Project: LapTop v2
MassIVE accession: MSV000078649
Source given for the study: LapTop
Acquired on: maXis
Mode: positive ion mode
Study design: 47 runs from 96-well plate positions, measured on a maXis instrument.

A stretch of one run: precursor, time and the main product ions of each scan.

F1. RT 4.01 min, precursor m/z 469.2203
> 111.083 22.4
> 142.813 19.7
> 155.047 20.1
> 159.084 31.2
> 160.119 21.7
> 191.071 26.3
> 197.082 36.2
> 204.063 19.4
> 209.099 31.6
> 209.121 20.4
> 251.126 59.2
> 254.137 22.7
> 254.159 19.4
> 291.156 22.7
> 309.137 20.1
> 351.179 38.5
> 365.189 19.7
> 366.257 20.1
> 449.249 26.0
> 450.255 24.7
> 467.263 100.0
> 467.307 65.5

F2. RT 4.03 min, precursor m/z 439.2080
> 106.082 10.9
> 109.068 12.6
> 133.098 10.0
> 135.079 11.7
> 137.059 10.4
> 147.079 10.0
> 155.111 11.3
> 163.115 10.7
> 167.106 15.8
> 173.052 12.4
> 178.073 12.1
> 195.067 13.2
> 213.266 10.9
> 238.155 12.2
> 241.148 10.2
> 269.154 15.8
> 304.135 13.4
> 419.276 22.4
> 420.281 12.1
> 436.243 31.8
> 437.287 100.0
> 437.366 10.4

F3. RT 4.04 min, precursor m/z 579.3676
> 135.085 26.3
> 145.099 32.3
> 185.130 27.8
> 209.080 28.7
> 223.104 26.6
> 251.170 36.3
> 267.156 39.6
> 269.160 26.6
> 307.182 24.2
> 309.164 29.6
> 335.183 22.7
> 349.198 22.4
> 377.204 30.8
> 379.205 24.5
> 397.202 25.4
> 419.257 24.2
> 465.278 54.4
> 507.286 27.8
> 521.278 24.2
> 523.324 28.7
> 561.329 32.9
> 577.331 100.0

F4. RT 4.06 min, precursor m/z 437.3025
> 65.068 12.5
> 101.055 10.4
> 109.097 21.2
> 123.043 11.3
> 151.037 10.4
> 165.096 10.2
> 168.916 10.8
> 181.051 10.2
> 182.091 11.0
> 252.087 11.9
> 263.084 10.6
> 285.112 10.6
> 301.236 16.6
> 321.161 14.7
> 335.177 11.7
> 336.203 12.1
> 363.213 14.6
> 377.224 23.3
> 390.232 11.3
> 419.263 15.5
> 434.230 11.2
> 435.236 100.0

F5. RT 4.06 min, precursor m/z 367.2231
> 77.075 35.8
> 101.057 31.5
> 107.082 45.3
> 110.076 34.0
> 119.089 42.2
> 147.082 49.1
> 148.986 34.0
> 149.103 35.2
> 171.133 34.6
> 173.074 31.5
> 179.178 34.6
> 205.127 61.0
> 249.137 33.3
> 251.128 32.7
> 252.074 44.7
> 273.149 32.1
> 277.054 33.3
> 277.221 37.1
> 307.190 52.8
> 349.201 57.9
> 365.195 100.0
> 365.236 93.1

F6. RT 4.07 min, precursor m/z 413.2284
> 93.071 100.0
> 107.084 66.1
> 119.086 81.0
> 123.043 70.2
> 134.100 50.4
> 135.078 71.1
> 137.095 47.1
> 144.083 66.1
> 149.093 76.0
> 151.036 67.8
> 160.046 51.2
> 167.067 53.7
> 181.128 48.8
> 183.950 51.2
> 185.116 67.8
> 189.105 46.3
> 202.097 47.9
> 204.114 47.9
> 233.079 62.0
> 251.161 47.9
> 255.187 50.4
> 410.256 46.3

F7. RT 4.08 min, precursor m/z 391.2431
> 93.069 20.9
> 97.095 56.4
> 104.068 21.6
> 105.072 22.7
> 107.047 30.9
> 107.087 35.8
> 111.081 48.9
> 135.080 29.8
> 149.095 22.0
> 157.088 55.3
> 159.083 26.2
> 171.100 40.8
> 203.128 28.4
> 213.112 57.8
> 217.143 37.6
> 227.130 49.3
> 231.122 36.5
> 245.139 100.0
> 262.116 39.7
> 373.217 28.0
> 375.219 30.9
> 389.194 45.4

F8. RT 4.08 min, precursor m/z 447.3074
> 91.056 62.5
> 121.044 65.6
> 137.096 60.4
> 165.130 58.3
> 171.096 100.0
> 203.141 59.4
> 215.140 58.3
> 222.112 62.5
> 227.126 83.3
> 233.142 60.4
> 247.060 61.5
> 249.140 61.5
> 251.162 84.4
> 320.148 69.8
> 334.165 86.5
> 335.185 62.5
> 349.218 87.5
> 391.203 94.8
> 431.249 67.7
> 433.251 90.6
> 445.219 97.9
> 445.254 80.2

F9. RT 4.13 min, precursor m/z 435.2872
> 109.071 24.7
> 135.083 45.8
> 147.046 25.1
> 158.092 25.1
> 181.046 30.4
> 183.122 26.4
> 186.014 27.3
> 195.032 25.6
> 251.127 32.2
> 267.093 41.4
> 291.157 25.1
> 319.188 37.4
> 335.180 52.4
> 336.185 33.9
> 362.204 26.0
> 377.228 66.5
> 415.207 35.7
> 417.258 86.7
> 418.227 31.7
> 418.272 28.2
> 419.193 30.4
> 433.247 100.0

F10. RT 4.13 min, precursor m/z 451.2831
> 91.053 11.4
> 121.061 13.4
> 165.085 12.1
> 171.104 9.8
> 173.133 10.5
> 209.125 11.0
> 251.130 13.3
> 252.125 12.5
> 267.158 10.3
> 305.170 9.7
> 306.181 10.6
> 335.181 100.0
> 336.185 14.9
> 349.199 14.7
> 363.218 15.3
> 393.224 18.4
> 415.276 10.0
> 431.218 11.1
> 433.261 25.3
> 434.260 17.1
> 449.208 14.2
> 449.256 44.7

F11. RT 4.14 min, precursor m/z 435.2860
> 105.130 29.4
> 107.083 34.0
> 121.027 27.4
> 123.076 34.0
> 125.095 27.4
> 153.098 34.5
> 187.073 54.3
> 187.105 52.3
> 231.068 28.4
> 251.118 38.1
> 319.202 27.9
> 335.184 90.9
> 340.189 27.9
> 377.226 72.6
> 378.222 28.4
> 400.274 30.5
> 417.250 66.0
> 418.288 38.6
> 419.237 39.1
> 419.275 54.8
> 433.218 56.9
> 433.249 100.0

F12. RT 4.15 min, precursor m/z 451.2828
> 105.070 16.1
> 107.083 15.9
> 122.037 15.7
> 149.095 18.6
> 165.085 16.1
> 171.102 15.0
> 237.092 17.7
> 251.123 79.1
> 265.138 15.9
> 267.152 16.1
> 291.155 32.1
> 309.167 27.6
> 335.182 100.0
> 336.186 43.0
> 337.196 15.9
> 349.193 17.3
> 377.197 24.4
> 392.254 15.7
> 393.227 33.2
> 433.253 69.1
> 449.154 15.7
> 449.248 87.0

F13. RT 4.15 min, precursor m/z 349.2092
> 89.043 71.7
> 117.067 60.0
> 121.103 76.5
> 123.136 55.3
> 125.098 64.7
> 135.074 61.2
> 149.059 57.6
> 153.085 56.5
> 174.873 62.3
> 176.090 62.3
> 183.088 57.6
> 184.124 61.2
> 187.149 55.3
> 189.074 55.3
> 191.112 56.5
> 213.124 100.0
> 246.142 55.3
> 275.161 56.5
> 284.065 55.3
> 291.156 81.2
> 333.212 55.3
> 347.260 55.3

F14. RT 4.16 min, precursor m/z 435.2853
> 91.053 29.1
> 119.085 27.0
> 123.045 50.2
> 123.077 23.2
> 141.070 44.7
> 158.065 24.9
> 159.082 22.8
> 210.106 26.6
> 211.143 26.2
> 222.079 30.4
> 235.094 37.6
> 251.121 22.8
> 319.154 38.8
> 335.184 65.0
> 376.778 27.9
> 377.184 24.9
> 377.232 39.3
> 387.405 24.5
> 417.263 100.0
> 418.264 43.0
> 433.231 98.0
> 433.250 88.7

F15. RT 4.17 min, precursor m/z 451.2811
> 109.101 17.3
> 145.105 18.7
> 163.112 24.9
> 191.109 21.2
> 223.136 21.2
> 251.125 33.2
> 265.141 17.7
> 291.155 32.5
> 293.170 16.8
> 307.178 21.0
> 309.164 48.8
> 331.181 16.6
> 335.181 73.5
> 336.184 28.4
> 377.191 38.7
> 391.251 20.5
> 393.223 17.3
> 431.240 21.0
> 433.256 42.4
> 434.251 16.4
> 448.267 17.7
> 449.250 100.0

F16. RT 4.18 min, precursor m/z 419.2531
> 97.103 25.9
> 107.085 37.8
> 111.082 29.0
> 125.096 28.5
> 135.079 23.3
> 145.061 21.5
> 157.085 64.3
> 167.072 23.1
> 171.102 43.5
> 181.048 23.1
> 191.075 24.1
> 213.112 53.6
> 227.128 100.0
> 228.133 22.8
> 231.123 61.4
> 232.127 24.6
> 245.139 65.3
> 246.136 21.5
> 257.157 25.9
> 261.108 24.9
> 286.127 21.0
> 335.178 25.9

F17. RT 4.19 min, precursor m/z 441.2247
> 97.105 16.1
> 105.072 16.1
> 123.041 17.0
> 125.102 16.1
> 131.087 23.6
> 144.057 18.7
> 145.099 23.0
> 151.076 24.7
> 189.126 16.4
> 193.084 17.5
> 197.078 27.3
> 211.095 76.2
> 212.096 21.5
> 219.076 22.7
> 242.084 22.1
> 245.138 21.0
> 253.102 24.4
> 261.108 100.0
> 267.122 59.8
> 285.117 16.7
> 304.191 16.1
> 423.191 17.0

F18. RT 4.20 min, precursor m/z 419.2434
> 97.100 15.1
> 107.085 11.3
> 111.080 19.1
> 119.085 10.4
> 125.097 21.5
> 157.085 47.7
> 167.074 9.5
> 171.102 40.3
> 213.113 62.8
> 227.128 53.7
> 228.130 20.2
> 231.120 33.5
> 245.138 54.4
> 246.145 13.3
> 261.111 13.0
> 279.161 11.0
> 319.149 14.7
> 374.239 11.6
> 393.255 10.3
> 401.220 19.2
> 417.234 11.0
> 419.243 100.0

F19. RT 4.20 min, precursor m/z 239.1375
> 46.990 2.5
> 54.078 2.8
> 90.069 2.5
> 94.957 2.5
> 105.033 100.0
> 106.038 14.0
> 116.873 2.2
> 122.096 2.4
> 133.066 2.2
> 142.956 2.7
> 147.012 2.6
> 151.045 2.4
> 160.071 2.6
> 163.076 31.5
> 164.083 3.1
> 165.078 2.2
> 179.013 2.2
> 221.094 3.3

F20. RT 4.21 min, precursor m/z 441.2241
> 50.010 23.1
> 72.076 29.2
> 103.920 28.8
> 105.085 25.5
> 123.077 21.9
> 125.983 21.9
> 144.092 32.4
> 145.102 25.9
> 152.080 25.5
> 157.091 37.7
> 178.059 25.1
> 211.094 44.1
> 213.121 27.1
> 239.169 22.7
> 241.129 22.3
> 246.125 30.4
> 261.110 100.0
> 264.091 25.5
> 267.121 35.2
> 296.194 24.3
> 337.154 22.3
> 439.252 32.0

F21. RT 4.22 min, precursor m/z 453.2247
> 96.090 10.1
> 99.043 13.1
> 107.083 12.2
> 153.104 10.6
> 167.106 14.9
> 207.094 10.9
> 209.078 45.3
> 215.130 10.9
> 229.087 10.4
> 251.123 26.7
> 265.104 14.9
> 295.090 11.2
> 309.159 12.8
> 329.170 10.4
> 333.200 10.0
> 335.180 15.5
> 433.256 20.6
> 434.267 16.8
> 435.279 10.9
> 436.263 11.1
> 450.252 16.5
> 451.264 100.0

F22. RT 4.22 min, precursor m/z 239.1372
> 69.020 4.6
> 93.100 6.6
> 94.008 7.2
> 94.955 4.8
> 105.034 100.0
> 106.038 10.9
> 107.065 7.2
> 118.061 4.0
> 121.095 5.1
> 122.092 5.1
> 122.853 4.7
> 135.044 7.4
> 135.065 5.9
> 139.036 4.6
> 142.073 4.7
> 163.076 25.1
> 163.105 5.0
> 164.076 3.3
> 165.083 5.9
> 185.111 4.4
> 203.022 5.5
> 209.096 4.7

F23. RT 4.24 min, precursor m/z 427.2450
> 95.083 34.8
> 98.099 28.6
> 105.071 30.0
> 109.064 37.6
> 153.025 30.5
> 159.115 38.0
> 171.098 47.9
> 183.034 36.6
> 189.091 37.1
> 203.195 29.1
> 211.094 86.9
> 212.099 39.9
> 227.125 100.0
> 239.122 35.2
> 240.121 34.8
> 245.137 37.6
> 261.114 34.8
> 267.121 41.8
> 338.208 30.0
> 413.226 29.6
> 424.235 32.9
> 425.250 31.5

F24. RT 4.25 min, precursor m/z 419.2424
> 97.100 19.2
> 111.079 35.6
> 125.097 14.6
> 126.099 19.8
> 135.078 14.8
> 139.072 19.2
> 148.051 15.5
> 157.084 46.6
> 167.068 18.6
> 171.104 70.3
> 173.126 14.3
> 213.113 88.0
> 217.080 16.1
> 227.128 100.0
> 228.131 21.8
> 231.122 59.1
> 245.138 68.9
> 246.135 13.6
> 261.112 20.3
> 383.209 16.3
> 401.215 34.9
> 419.238 72.0

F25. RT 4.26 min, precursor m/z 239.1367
> 47.912 3.0
> 59.083 3.3
> 59.976 3.9
> 65.934 3.5
> 94.025 4.1
> 104.954 5.0
> 104.981 3.1
> 105.034 100.0
> 106.037 13.3
> 107.043 7.5
> 123.046 6.3
> 130.085 3.5
> 134.043 3.8
> 161.115 2.9
> 163.077 23.5
> 164.077 7.9
> 191.024 3.8
> 210.182 3.3
> 215.059 3.1

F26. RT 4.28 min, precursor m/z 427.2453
> 91.055 28.2
> 120.085 27.7
> 125.057 37.1
> 131.094 32.7
> 156.074 29.7
> 163.111 45.0
> 171.118 36.2
> 176.122 30.7
> 179.071 31.7
> 191.103 51.5
> 192.072 30.7
> 197.076 41.1
> 200.950 29.7
> 205.119 33.7
> 209.059 31.2
> 227.119 38.1
> 233.076 31.2
> 239.089 42.1
> 241.067 31.2
> 263.126 30.2
> 425.215 100.0
> 425.248 65.4

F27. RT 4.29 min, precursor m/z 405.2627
> 96.045 9.4
> 97.099 17.9
> 105.030 13.5
> 107.087 33.1
> 125.096 28.8
> 153.091 18.7
> 171.101 100.0
> 172.106 13.6
> 199.136 13.9
> 217.143 44.8
> 218.142 13.2
> 227.127 78.5
> 241.140 9.6
> 245.136 60.2
> 245.170 9.9
> 246.141 12.5
> 247.130 12.3
> 281.105 11.6
> 369.218 21.4
> 387.239 19.3
> 388.244 10.2
> 403.207 15.7

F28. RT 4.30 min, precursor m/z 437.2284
> 91.081 10.3
> 95.052 10.8
> 121.033 10.6
> 128.061 12.2
> 132.123 11.6
> 147.082 10.1
> 171.086 10.6
> 175.039 10.6
> 186.103 10.6
> 219.085 12.0
> 242.177 10.6
> 251.131 10.1
> 261.118 12.7
> 319.155 14.2
> 335.197 12.7
> 375.213 19.3
> 417.214 10.8
> 417.260 16.3
> 419.243 10.6
> 434.260 32.9
> 435.236 62.3
> 435.264 100.0

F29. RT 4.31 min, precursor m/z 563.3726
> 153.093 29.1
> 209.109 30.5
> 263.149 41.7
> 265.102 21.7
> 265.145 23.0
> 267.156 29.5
> 279.160 21.7
> 293.180 25.1
> 304.168 25.1
> 321.168 24.7
> 323.185 23.4
> 335.184 28.1
> 337.153 22.0
> 345.168 33.9
> 349.163 27.1
> 363.216 24.4
> 365.120 25.1
> 411.201 28.5
> 463.262 21.7
> 560.288 21.7
> 560.322 36.9
> 561.342 100.0

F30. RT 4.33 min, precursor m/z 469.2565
> 105.068 41.9
> 107.060 38.1
> 109.063 56.1
> 121.024 35.5
> 135.080 52.3
> 145.103 48.4
> 147.116 44.5
> 149.105 43.2
> 155.081 40.0
> 163.166 38.1
> 165.089 78.7
> 207.075 38.7
> 249.145 54.9
> 251.125 56.8
> 261.107 61.9
> 261.141 37.4
> 325.159 43.9
> 362.249 37.4
> 389.230 36.1
> 449.249 53.6
> 467.226 43.9
> 467.270 100.0
